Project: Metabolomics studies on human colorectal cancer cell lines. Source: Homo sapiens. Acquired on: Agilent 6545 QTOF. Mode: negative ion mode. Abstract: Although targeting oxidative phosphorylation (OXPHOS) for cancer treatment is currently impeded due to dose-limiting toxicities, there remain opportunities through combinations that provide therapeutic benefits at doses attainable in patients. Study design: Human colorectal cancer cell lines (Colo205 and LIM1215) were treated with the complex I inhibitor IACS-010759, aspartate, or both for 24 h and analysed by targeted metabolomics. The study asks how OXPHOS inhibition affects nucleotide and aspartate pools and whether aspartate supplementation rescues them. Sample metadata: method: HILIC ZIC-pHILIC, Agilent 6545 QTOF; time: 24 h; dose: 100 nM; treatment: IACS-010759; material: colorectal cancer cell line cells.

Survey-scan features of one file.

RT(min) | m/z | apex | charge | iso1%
27.46 | 252.014 | 3.8e4 | - | -
27.48 | 406.924 | 1.4e5 | - | -
27.48 | 435.083 | 4.4e4 | 1 | 27
27.48 | 562.857 | 2.9e4 | 1 | 34
27.51 | 486.878 | 2.4e4 | - | -
27.52 | 407.903 | 5.1e4 | - | -
27.52 | 435.106 | 2.2e4 | - | -
27.53 | 484.879 | 1.1e5 | - | -
27.54 | 484.904 | 5.4e4 | - | -
27.69 | 239.139 | 1.7e4 | - | -
27.76 | 417.095 | 1.1e4 | - | -
27.81 | 237.143 | 2.5e4 | - | -
27.85 | 411.111 | 1.2e4 | - | -
27.86 | 237.124 | 5.1e4 | 1 | 14
27.86 | 411.089 | 2.4e4 | - | -
27.97 | 292.895 | 1.8e4 | - | -
28.24 | 292.911 | 1.2e4 | - | -
28.49 | 136.937 | 3.3e4 | - | -
28.55 | 172.973 | 1.2e5 | - | -
28.56 | 154.947 | 1.2e5 | - | -
28.57 | 154.962 | 6.9e4 | - | -
28.60 | 173.974 | 1.4e4 | - | -
28.61 | 172.958 | 2.5e5 | - | -
28.61 | 174.957 | 2.0e4 | - | -
28.63 | 136.951 | 1.7e4 | - | -
28.63 | 155.947 | 1.6e4 | - | -
28.64 | 173.957 | 2.8e4 | - | -
28.69 | 116.929 | 1.9e4 | - | -
28.70 | 194.905 | 1.2e5 | - | -
28.70 | 406.900 | 8.1e4 | 1 | 16
28.70 | 188.035 | 6.6e4 | - | -
28.70 | 144.045 | 6.4e4 | 1 | 10
28.70 | 194.922 | 5.8e4 | 1 | 18
28.70 | 406.923 | 3.7e4 | 1 | 20
28.70 | 272.882 | 3.7e4 | 1 | 22
28.70 | 144.060 | 3.5e4 | 1 | 11
28.70 | 188.051 | 3.4e4 | - | -
28.70 | 170.997 | 2.3e4 | - | -
28.70 | 288.974 | 2.3e4 | - | -
28.70 | 195.905 | 2.0e4 | - | -
28.70 | 272.902 | 1.9e4 | - | -
28.70 | 223.170 | 1.8e4 | 1 | 26
28.70 | 238.978 | 1.8e4 | - | -
28.70 | 407.899 | 1.6e4 | - | -
28.70 | 267.159 | 1.5e4 | - | -
28.70 | 176.895 | 1.4e4 | - | -
28.70 | 293.175 | 1.2e4 | - | -
28.70 | 171.012 | 1.2e4 | - | -
28.70 | 188.981 | 1.1e4 | - | -
28.70 | 208.934 | 1.1e4 | - | -
28.72 | 484.878 | 4.4e4 | 1 | 28
28.72 | 484.903 | 2.3e4 | - | -
28.72 | 562.858 | 2.3e4 | 1 | 31
28.72 | 230.986 | 2.2e4 | - | -
28.72 | 130.993 | 1.2e4 | - | -
28.72 | 180.989 | 1.2e4 | - | -
28.73 | 94.981 | 3.2e5 | - | -
28.73 | 94.993 | 1.6e5 | - | -
28.73 | 474.867 | 1.1e5 | - | -
28.73 | 76.971 | 6.1e4 | - | -
28.73 | 395.867 | 5.6e4 | - | -
28.73 | 473.846 | 4.4e4 | - | -
28.73 | 475.863 | 3.6e4 | - | -
28.73 | 415.875 | 3.4e4 | - | -
28.73 | 76.981 | 3.0e4 | - | -
28.73 | 413.878 | 2.9e4 | - | -
28.73 | 335.921 | 2.9e4 | - | -
28.73 | 552.820 | 2.8e4 | 1 | 40
28.73 | 456.854 | 2.8e4 | - | -
28.73 | 412.825 | 2.6e4 | - | -
28.73 | 492.854 | 2.4e4 | 1 | 37
28.73 | 500.861 | 2.1e4 | - | -
28.73 | 588.848 | 2.1e4 | 1 | 37
28.73 | 338.916 | 2.0e4 | 1 | 23
28.73 | 570.834 | 2.0e4 | 1 | 42
28.73 | 96.977 | 1.8e4 | - | -
28.73 | 95.981 | 1.8e4 | - | -
28.73 | 666.826 | 1.4e4 | 1 | 41
28.73 | 455.834 | 1.4e4 | - | -
28.73 | 430.858 | 1.3e4 | - | -
28.73 | 533.812 | 1.2e4 | - | -
28.73 | 640.830 | 1.1e4 | 1 | 41
28.73 | 196.905 | 1.1e4 | - | -
28.74 | 336.898 | 2.5e5 | 1 | 22
28.74 | 474.841 | 2.1e5 | 1 | 35
28.74 | 396.863 | 2.1e5 | 1 | 30
28.74 | 336.919 | 1.3e5 | - | -
28.74 | 232.924 | 1.2e5 | - | -
28.74 | 414.877 | 1.1e5 | - | -
28.74 | 396.885 | 1.1e5 | 1 | 29
28.74 | 518.850 | 8.9e4 | 1 | 36
28.74 | 232.943 | 5.7e4 | - | -
28.74 | 335.900 | 5.7e4 | - | -
28.74 | 456.830 | 5.6e4 | 1 | 36
28.74 | 578.816 | 5.5e4 | 1 | 48
28.74 | 440.871 | 4.9e4 | 1 | 35
28.74 | 534.810 | 4.7e4 | 1 | 39
28.74 | 258.920 | 4.7e4 | - | -
28.74 | 596.827 | 4.7e4 | 1 | 47
28.74 | 500.838 | 4.1e4 | 1 | 38
